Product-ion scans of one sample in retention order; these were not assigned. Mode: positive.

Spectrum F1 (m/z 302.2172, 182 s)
MZ,rel. int.
72.085,22
84.083,15
86.100,100
110.075,41
120.084,16
132.105,36
143.120,47
144.106,17
146.061,29
147.117,17
156.078,17
157.136,65
159.094,21
162.059,22
188.074,27
195.094,32
203.142,17
285.127,15

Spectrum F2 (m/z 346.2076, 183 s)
MZ,rel. int.
72.085,46
84.085,28
86.100,37
110.074,28
132.105,22
141.106,26
142.089,42
146.064,26
155.122,49
185.168,26
187.110,86
188.094,28
201.126,100
204.177,51
247.132,24
267.209,26
328.167,31
329.116,24

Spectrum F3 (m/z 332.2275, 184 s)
MZ,rel. int.
70.070,19
86.101,64
110.075,21
120.083,30
123.047,77
132.047,32
146.063,34
149.063,18
157.078,18
161.061,21
163.125,25
173.132,44
187.146,20
219.139,19
233.152,19
274.194,20
289.204,100
330.119,19

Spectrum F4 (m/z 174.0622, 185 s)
MZ,rel. int.
91.058,9
103.058,2
104.053,9
105.050,4
117.059,5
118.069,8
128.053,100
129.050,14
130.051,2
132.047,39
146.063,81
147.066,5

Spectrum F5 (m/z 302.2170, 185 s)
MZ,rel. int.
72.086,29
86.101,22
110.075,12
130.068,16
132.084,42
132.105,31
142.067,11
143.120,27
144.085,39
146.063,43
157.137,8
159.095,100
170.063,27
188.073,71
189.076,8
203.142,13
205.101,9
238.040,7

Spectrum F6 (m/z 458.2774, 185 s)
MZ,rel. int.
86.100,38
116.074,34
120.084,38
146.062,35
147.046,47
155.120,21
198.077,22
201.057,26
201.126,100
206.119,41
263.142,20
264.143,22
320.198,26
323.093,42
378.098,22
422.159,25
439.186,22
440.257,27

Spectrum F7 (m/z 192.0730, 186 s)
MZ,rel. int.
91.058,2
104.053,2
118.068,5
128.053,51
129.053,5
132.047,20
146.063,100
147.066,6

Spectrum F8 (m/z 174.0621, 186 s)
MZ,rel. int.
77.043,2
91.058,8
104.052,10
105.048,4
117.060,4
118.068,7
128.053,100
129.050,14
132.047,36
133.052,3
146.063,72
147.067,5

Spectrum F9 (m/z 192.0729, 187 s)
MZ,rel. int.
91.058,2
104.053,2
118.068,6
128.053,53
129.053,5
132.047,20
146.063,100
147.066,6

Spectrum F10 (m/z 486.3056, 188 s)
MZ,rel. int.
70.069,7
86.101,8
157.100,17
157.136,15
167.085,3
169.136,3
177.057,4
185.094,14
185.131,20
186.136,3
213.126,3
215.141,100
216.145,14
272.163,3
284.163,5
295.080,3
302.174,19
303.176,5

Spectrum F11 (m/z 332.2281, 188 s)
MZ,rel. int.
72.085,16
84.086,9
86.101,33
104.058,10
110.075,14
123.047,65
127.089,33
128.109,12
132.106,13
136.078,12
149.063,32
161.063,12
163.079,27
173.131,23
175.078,100
215.141,11
233.153,28
299.131,13

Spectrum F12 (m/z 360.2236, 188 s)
MZ,rel. int.
72.086,70
84.048,30
86.100,67
102.059,47
110.073,23
116.074,19
120.084,43
132.105,100
143.120,62
171.116,20
189.102,18
189.128,20
197.131,90
201.126,92
229.120,21
243.135,81
244.139,16
263.141,17

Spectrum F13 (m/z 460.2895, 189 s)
MZ,rel. int.
84.048,3
86.100,34
87.104,3
101.075,3
128.110,3
130.053,37
147.079,62
148.082,5
173.131,100
174.134,12
201.126,39
202.130,5
229.156,5
243.136,7
259.100,3
260.162,30
261.166,4
323.093,6

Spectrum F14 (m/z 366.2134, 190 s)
MZ,rel. int.
91.058,2
110.075,2
119.052,4
128.111,2
136.079,100
137.082,8
173.131,12
207.115,16
295.168,3

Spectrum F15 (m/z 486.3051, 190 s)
MZ,rel. int.
70.070,19
86.101,27
110.075,14
120.085,14
129.106,11
136.079,23
143.120,15
157.101,22
157.136,12
177.058,11
185.095,17
185.131,21
187.111,10
201.128,10
215.141,100
216.145,23
293.100,11
302.174,21

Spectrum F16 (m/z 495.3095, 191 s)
MZ,rel. int.
100.079,11
112.115,20
129.142,15
155.121,30
213.093,6
225.093,22
229.204,8
253.088,8
271.098,7
350.176,15
421.213,33
422.216,10
452.255,32
453.258,11
466.271,100
467.274,36
478.270,40
479.273,14

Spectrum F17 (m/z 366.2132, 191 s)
MZ,rel. int.
86.101,7
101.074,5
110.074,17
120.085,10
128.111,10
129.105,7
130.068,12
132.084,11
136.079,100
137.081,11
144.083,12
146.062,5
159.095,39
162.057,10
170.064,5
173.131,48
207.114,15
322.213,5

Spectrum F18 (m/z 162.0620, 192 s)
MZ,rel. int.
65.044,6
89.042,35
92.053,14
94.067,4
116.053,100
117.056,6
120.047,25
121.050,3
134.063,5
144.048,78
145.051,9
154.042,3

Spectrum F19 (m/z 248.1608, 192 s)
MZ,rel. int.
84.085,17
91.058,9
103.057,6
104.065,6
107.053,10
112.115,25
113.074,13
119.052,8
120.060,9
131.052,14
155.121,60
179.087,8
182.075,8
197.097,5
207.082,7
210.070,17
225.093,100
226.096,14

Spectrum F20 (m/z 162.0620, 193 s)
MZ,rel. int.
89.043,53
92.053,15
94.069,7
116.053,100
117.059,5
118.068,4
120.047,12
121.052,4
132.083,5
134.062,13
144.047,85
145.050,4

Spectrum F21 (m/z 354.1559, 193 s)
MZ,rel. int.
120.084,19
130.068,56
134.062,19
136.079,19
150.058,100
152.073,98
159.095,18
159.115,26
163.090,37
207.078,21
225.089,38
249.103,28
263.118,17
267.116,18
275.120,26
279.114,13
281.128,31
293.130,22

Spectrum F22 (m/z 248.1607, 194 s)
MZ,rel. int.
84.085,14
91.058,12
103.057,7
104.065,7
107.052,10
112.115,21
113.074,13
119.052,9
120.061,9
131.052,13
155.121,59
179.087,7
182.074,8
197.099,6
210.069,18
211.075,6
225.093,100
226.096,13

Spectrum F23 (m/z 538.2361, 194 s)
MZ,rel. int.
72.085,6
206.120,39
207.122,6
221.131,5
222.115,30
223.119,5
277.193,30
278.197,6
292.203,10
293.189,10
294.219,33
295.223,8
302.070,10
310.214,17
441.239,12
458.266,100
459.268,28
460.272,5

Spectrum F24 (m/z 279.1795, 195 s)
MZ,rel. int.
69.075,9
86.100,100
87.103,5
103.057,5
107.052,2
110.074,3
120.084,74
121.087,4
130.069,2
131.051,3
148.054,3
149.066,3
163.078,10
166.090,11
170.063,2
191.073,30
192.073,2

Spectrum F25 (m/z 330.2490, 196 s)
MZ,rel. int.
72.085,91
73.088,7
84.084,5
86.100,25
107.052,7
110.075,8
120.084,6
132.106,11
155.123,7
162.058,7
171.152,100
172.155,7
173.132,15
185.165,9
199.147,12
231.173,21
240.104,5
268.100,9

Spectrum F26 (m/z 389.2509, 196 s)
MZ,rel. int.
70.069,3
86.100,41
87.059,3
87.103,4
110.074,6
120.083,10
128.110,6
129.105,5
136.077,4
143.120,3
147.115,3
173.131,100
174.132,7
189.126,15
199.182,5
201.126,17
207.068,3
319.136,6

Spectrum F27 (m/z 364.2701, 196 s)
MZ,rel. int.
72.084,14
86.100,13
107.053,13
110.075,10
120.083,8
127.126,21
128.110,100
136.079,16
147.045,8
160.081,7
198.199,8
199.183,11
206.119,20
207.118,7
216.210,10
220.136,18
277.191,7
347.234,14

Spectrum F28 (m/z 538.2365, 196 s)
MZ,rel. int.
70.069,9
86.100,15
120.083,8
136.079,15
147.079,32
157.136,24
185.131,24
206.120,24
222.114,25
227.106,9
244.131,100
245.134,9
277.193,19
294.220,22
302.069,7
310.214,9
458.265,55
459.271,18

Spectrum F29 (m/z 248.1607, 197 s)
MZ,rel. int.
84.085,15
91.058,10
103.058,7
104.065,7
107.053,11
112.115,25
113.074,13
119.052,8
120.060,11
131.053,12
155.121,61
179.088,8
182.076,8
197.098,6
207.083,7
210.070,17
225.093,100
226.097,16

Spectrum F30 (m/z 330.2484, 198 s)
MZ,rel. int.
70.070,4
72.086,7
86.100,41
107.052,4
110.075,7
120.085,4
121.069,3
128.110,17
155.121,9
171.152,9
173.131,100
174.136,5
201.126,3
225.093,18
226.098,5
229.202,4
248.154,9
267.106,3

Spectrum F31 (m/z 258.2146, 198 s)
MZ,rel. int.
81.074,3
95.089,4
109.105,2
222.188,38
223.191,5
240.198,100
241.201,12

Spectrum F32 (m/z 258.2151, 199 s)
MZ,rel. int.
70.069,2
81.075,4
95.089,5
222.188,36
223.191,5
240.198,100
241.202,12

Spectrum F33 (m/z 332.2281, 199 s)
MZ,rel. int.
72.085,2
86.100,48
87.060,4
110.074,5
120.084,3
121.068,2
123.047,3
128.110,15
132.105,4
149.062,3
155.121,4
160.093,2
171.152,2
173.131,100
174.133,7
201.127,4
225.092,7
248.157,3

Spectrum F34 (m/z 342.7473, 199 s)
MZ,rel. int.
70.070,23
84.085,17
86.100,100
107.052,7
110.076,15
116.073,36
120.084,11
129.105,17
130.091,24
147.116,35
171.117,8
187.146,14
199.183,49
226.157,12
227.180,8
229.157,8
244.167,60
301.189,9

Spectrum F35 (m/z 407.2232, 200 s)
MZ,rel. int.
72.084,16
84.084,32
86.101,82
110.074,16
120.084,64
129.106,22
130.089,25
136.078,100
146.063,16
147.116,28
173.131,32
188.073,33
199.183,17
201.125,19
246.126,25
247.113,29
294.182,31
403.165,15

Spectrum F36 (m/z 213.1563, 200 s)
MZ,rel. int.
77.043,3
79.059,16
81.074,4
83.053,5
91.058,8
93.074,28
95.053,2
95.089,3
97.069,5
105.049,5
105.074,5
107.089,20
125.063,3
133.105,12
135.120,100
136.123,8
149.136,5
177.129,2

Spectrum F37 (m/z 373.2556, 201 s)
MZ,rel. int.
83.064,11
84.048,24
86.101,60
101.075,12
129.070,19
132.105,21
141.069,13
152.110,18
169.137,15
196.147,100
197.131,93
198.134,10
214.158,40
224.142,17
225.126,8
242.152,19
245.188,7
355.236,13

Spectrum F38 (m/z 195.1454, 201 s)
MZ,rel. int.
67.060,4
77.042,4
79.058,17
81.074,5
83.054,5
91.057,12
93.074,33
95.053,7
97.068,2
105.047,12
105.073,6
107.054,4
107.089,22
131.090,3
133.104,17
135.044,4
135.120,100
136.122,8

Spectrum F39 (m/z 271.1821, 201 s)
MZ,rel. int.
84.085,15
107.053,100
108.056,8
112.116,40
113.074,11
121.069,6
129.142,6
134.075,6
135.047,16
148.055,7
150.071,56
151.076,11
155.121,58
163.079,20
165.094,29
191.073,39
206.120,13
229.204,7

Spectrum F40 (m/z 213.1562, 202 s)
MZ,rel. int.
79.058,19
81.075,5
83.054,4
91.058,7
93.074,27
95.053,4
97.069,5
105.049,7
105.073,6
107.054,3
107.089,21
109.067,4
133.104,12
135.120,100
136.124,8
149.136,6
151.115,4
159.120,3

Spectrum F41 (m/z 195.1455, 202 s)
MZ,rel. int.
67.059,6
79.058,23
81.073,7
83.055,6
91.057,13
93.074,17
95.051,4
105.049,9
105.073,7
107.054,4
107.089,15
119.091,4
131.089,4
133.067,4
133.105,16
135.048,11
135.120,100
136.125,10

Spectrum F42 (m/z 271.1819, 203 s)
MZ,rel. int.
84.085,21
107.052,100
108.056,6
112.115,34
113.074,15
121.068,9
129.142,6
132.060,5
135.047,15
148.056,9
150.071,58
151.076,10
155.121,52
163.079,20
165.094,23
191.073,39
192.077,5
206.120,11

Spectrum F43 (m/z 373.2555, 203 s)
MZ,rel. int.
84.048,24
84.084,18
86.100,100
102.058,14
116.073,18
120.084,33
131.121,22
132.106,28
141.068,12
152.111,13
196.147,29
197.131,67
214.158,13
215.141,36
242.152,48
243.136,34
252.140,14
315.172,21

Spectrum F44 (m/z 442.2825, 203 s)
MZ,rel. int.
72.085,5
107.052,13
112.115,2
149.063,5
205.136,19
206.120,100
207.123,15
220.135,8
223.146,4
276.209,12
277.193,17
278.196,3
294.219,11
295.222,2
425.245,9
426.248,3

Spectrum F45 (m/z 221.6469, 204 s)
MZ,rel. int.
105.048,2
107.053,50
108.056,3
116.052,8
121.068,2
134.063,11
144.048,18
148.042,6
162.058,100
163.061,9
206.120,13

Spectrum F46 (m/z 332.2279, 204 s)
MZ,rel. int.
70.069,4
84.085,3
86.100,48
87.059,4
110.074,4
112.090,5
120.085,4
128.110,11
132.105,7
147.047,3
147.119,3
159.095,3
173.131,100
174.134,7
175.041,4
201.126,3
207.069,5
245.189,4

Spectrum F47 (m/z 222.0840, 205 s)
MZ,rel. int.
107.053,36
108.056,3
116.052,6
134.063,12
144.048,16
148.042,6
162.058,100
163.061,7
206.120,8

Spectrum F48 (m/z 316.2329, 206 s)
MZ,rel. int.
84.086,5
86.100,100
87.103,5
120.084,11
132.105,7
137.063,5
144.086,4
146.063,4
157.136,80
158.139,4
159.094,4
172.111,11
179.072,5
185.133,5
188.074,4
203.140,4
245.189,8
314.209,7

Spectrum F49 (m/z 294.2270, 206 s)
MZ,rel. int.
72.086,8
84.086,10
86.101,15
103.057,12
107.052,55
110.075,47
120.083,37
136.080,7
137.061,9
149.061,10
156.081,8
163.089,11
166.062,11
181.102,27
206.119,100
207.119,12
213.101,15
277.195,10

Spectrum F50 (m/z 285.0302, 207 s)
MZ,rel. int.
65.045,3
92.053,69
93.057,5
108.048,100
109.052,5
110.063,7
120.060,6
130.020,10
132.017,3
137.062,3
156.014,97
157.017,5
158.010,3

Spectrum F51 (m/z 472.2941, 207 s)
MZ,rel. int.
72.085,7
107.053,7
137.063,18
205.136,15
206.120,86
207.124,13
220.135,8
235.146,18
236.131,100
237.134,16
276.209,13
277.194,18
294.220,14
306.220,17
307.205,18
324.230,13
455.256,19
456.260,6

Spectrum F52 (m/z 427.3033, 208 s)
MZ,rel. int.
70.070,24
72.086,8
84.049,6
86.101,19
110.075,17
116.073,7
120.083,13
136.078,11
147.116,7
157.101,7
169.136,17
183.153,6
185.168,19
197.129,8
211.145,6
215.141,100
216.145,15
233.135,12

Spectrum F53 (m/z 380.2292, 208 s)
MZ,rel. int.
74.065,4
86.101,18
101.075,8
120.085,7
124.115,2
142.126,16
143.122,6
166.090,3
169.137,3
187.147,100
188.150,8
215.142,3

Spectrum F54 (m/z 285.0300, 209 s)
MZ,rel. int.
65.044,2
92.053,69
93.057,6
108.048,100
109.050,5
110.063,10
120.059,6
130.019,10
156.015,90
157.017,5
158.011,3

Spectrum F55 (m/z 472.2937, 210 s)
MZ,rel. int.
72.085,10
107.052,10
137.063,24
205.136,15
206.120,96
207.123,13
220.135,7
235.146,20
236.130,100
237.134,17
250.146,7
276.209,11
277.193,17
294.219,11
306.219,14
307.204,17
324.230,11
455.256,17

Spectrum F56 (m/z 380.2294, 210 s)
MZ,rel. int.
74.064,4
86.100,20
101.074,8
110.074,3
120.084,11
124.116,2
126.130,3
142.126,17
143.122,9
166.090,5
169.135,3
187.147,100
188.151,9
215.141,3

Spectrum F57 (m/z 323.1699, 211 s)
MZ,rel. int.
86.100,9
107.052,6
110.075,5
120.085,5
124.078,20
126.095,5
130.090,4
134.063,6
136.079,53
137.063,4
137.081,4
138.095,5
147.114,4
150.130,4
152.074,5
164.073,100
165.073,6
182.084,17

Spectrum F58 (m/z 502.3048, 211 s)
MZ,rel. int.
72.086,5
112.116,2
137.062,18
179.073,4
235.146,18
236.130,100
237.134,16
245.152,2
250.146,7
253.157,7
306.220,15
307.204,20
308.208,4
324.230,14
325.233,4
485.266,10
486.270,3

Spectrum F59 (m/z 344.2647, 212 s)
MZ,rel. int.
70.069,11
72.086,27
86.100,100
87.103,6
110.074,6
120.084,5
132.106,5
137.062,5
183.152,9
185.167,64
186.170,5
199.183,9
209.031,3
213.163,10
229.158,7
231.172,5
245.188,19
246.191,3

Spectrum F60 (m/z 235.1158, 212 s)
MZ,rel. int.
103.056,6
107.053,15
118.069,14
120.085,14
137.063,34
145.079,23
146.085,8
147.094,65
148.097,5
161.110,24
162.114,5
173.073,34
174.080,8
189.106,14
191.084,100
192.089,5
217.098,30
235.112,8

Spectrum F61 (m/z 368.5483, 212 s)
MZ,rel. int.
86.101,31
87.060,8
110.074,100
120.084,26
156.080,46
167.094,11
173.132,45
178.136,10
184.072,12
195.089,11
207.116,17
212.070,8
213.102,25
217.138,8
223.157,20
229.095,11
237.135,9
251.154,12

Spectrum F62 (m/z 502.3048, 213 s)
MZ,rel. int.
72.086,5
112.116,2
120.084,2
137.063,20
179.073,4
235.147,16
236.131,100
237.134,16
245.153,3
250.146,7
253.158,6
306.220,15
307.205,19
308.208,3
324.230,12
325.234,2
485.267,8
486.267,3

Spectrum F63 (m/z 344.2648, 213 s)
MZ,rel. int.
70.070,5
72.085,33
84.085,4
86.101,100
87.103,7
110.075,6
120.085,9
132.105,8
156.080,4
185.168,56
186.173,5
199.183,5
213.162,8
216.178,6
229.156,4
231.175,4
245.187,21
255.068,5

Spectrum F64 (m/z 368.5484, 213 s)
MZ,rel. int.
86.100,20
87.060,6
110.075,50
120.084,100
121.088,12
144.085,14
156.079,25
162.095,28
167.096,6
173.131,18
192.069,7
207.116,73
208.118,7
210.078,11
213.102,17
223.157,9
251.152,7
322.214,7

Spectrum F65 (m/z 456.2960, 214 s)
MZ,rel. int.
86.100,64
110.075,38
120.085,100
126.131,51
200.143,59
201.058,53
214.052,60
220.135,84
229.156,85
246.079,75
259.098,57
288.125,65
291.210,64
323.094,99
333.146,38
422.163,71
439.187,61
439.258,36

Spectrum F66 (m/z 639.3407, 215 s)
MZ,rel. int.
116.074,31
120.084,23
218.105,19
236.115,19
263.142,100
264.145,15
265.157,34
279.137,28
293.152,30
295.167,58
313.179,53
323.162,41
331.189,41
341.173,27
359.183,19
440.220,23
470.231,23
585.293,15

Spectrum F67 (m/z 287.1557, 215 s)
MZ,rel. int.
92.054,15
105.074,5
107.052,6
108.048,17
110.073,6
119.089,8
120.085,7
136.081,5
147.120,5
156.016,14
158.064,9
161.101,5
175.115,9
203.145,5
213.108,6
215.129,100
216.131,10
285.160,7

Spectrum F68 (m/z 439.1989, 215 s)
MZ,rel. int.
119.053,9
147.047,100
148.051,11
201.058,30
203.121,7
204.105,68
205.108,8
206.120,41
256.063,13
275.178,20
277.196,10
291.068,10
292.205,42
293.208,9
294.219,8
323.094,46
324.098,12
422.162,15

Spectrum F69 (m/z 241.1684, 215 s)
MZ,rel. int.
72.085,4
86.101,13
93.050,4
95.064,6
110.075,100
111.077,4
119.088,4
122.076,5
164.074,4
164.121,14
166.065,17
176.122,5
178.137,11
209.141,5
220.111,10
223.160,8
237.137,10
238.141,4

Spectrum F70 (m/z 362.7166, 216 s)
MZ,rel. int.
70.071,11
84.086,14
86.101,21
110.076,9
120.084,60
129.106,16
130.090,9
136.079,100
137.084,9
149.064,21
173.132,38
204.138,32
207.116,13
209.084,15
217.138,17
289.165,42
351.206,16
361.188,28

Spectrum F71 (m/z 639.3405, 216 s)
MZ,rel. int.
116.074,35
120.084,24
218.105,26
236.115,26
251.141,20
263.141,100
264.145,18
265.156,35
279.136,32
293.152,32
295.167,63
313.178,63
323.162,48
331.188,45
341.173,34
359.183,22
440.219,22
470.230,25

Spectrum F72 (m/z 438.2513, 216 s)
MZ,rel. int.
72.085,3
119.052,7
120.084,7
147.047,100
148.050,9
201.057,3
203.120,5
204.104,64
205.108,9
206.119,3
218.120,4
221.131,8
274.194,5
275.178,19
276.181,4
292.204,44
293.207,8
323.093,5

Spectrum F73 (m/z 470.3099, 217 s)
MZ,rel. int.
70.069,10
86.101,15
116.074,14
129.069,15
169.137,13
177.057,22
196.147,33
197.130,45
206.120,38
214.157,75
215.160,10
224.143,14
229.157,100
230.159,11
236.130,20
242.153,24
255.103,11
455.255,12

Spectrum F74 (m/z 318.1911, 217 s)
MZ,rel. int.
115.057,2
117.064,2
120.085,5
130.068,16
132.084,41
133.088,3
141.106,3
142.068,7
143.073,2
144.084,34
145.088,3
146.063,2
158.121,5
159.095,100
160.080,5
160.097,9
170.063,16
301.158,5

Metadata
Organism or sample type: Mus musculus
Acquired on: impact
Preparation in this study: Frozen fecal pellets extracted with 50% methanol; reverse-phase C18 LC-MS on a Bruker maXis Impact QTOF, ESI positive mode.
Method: LC-MS C18 positive ESI, maXis Impact
Material: feces
Health: healthy
Infection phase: post
Latitude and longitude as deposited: 32.84 N, 117.26 W
Treatment: uninfected control
Extract: 50% methanol
Time: day 35 post-infection
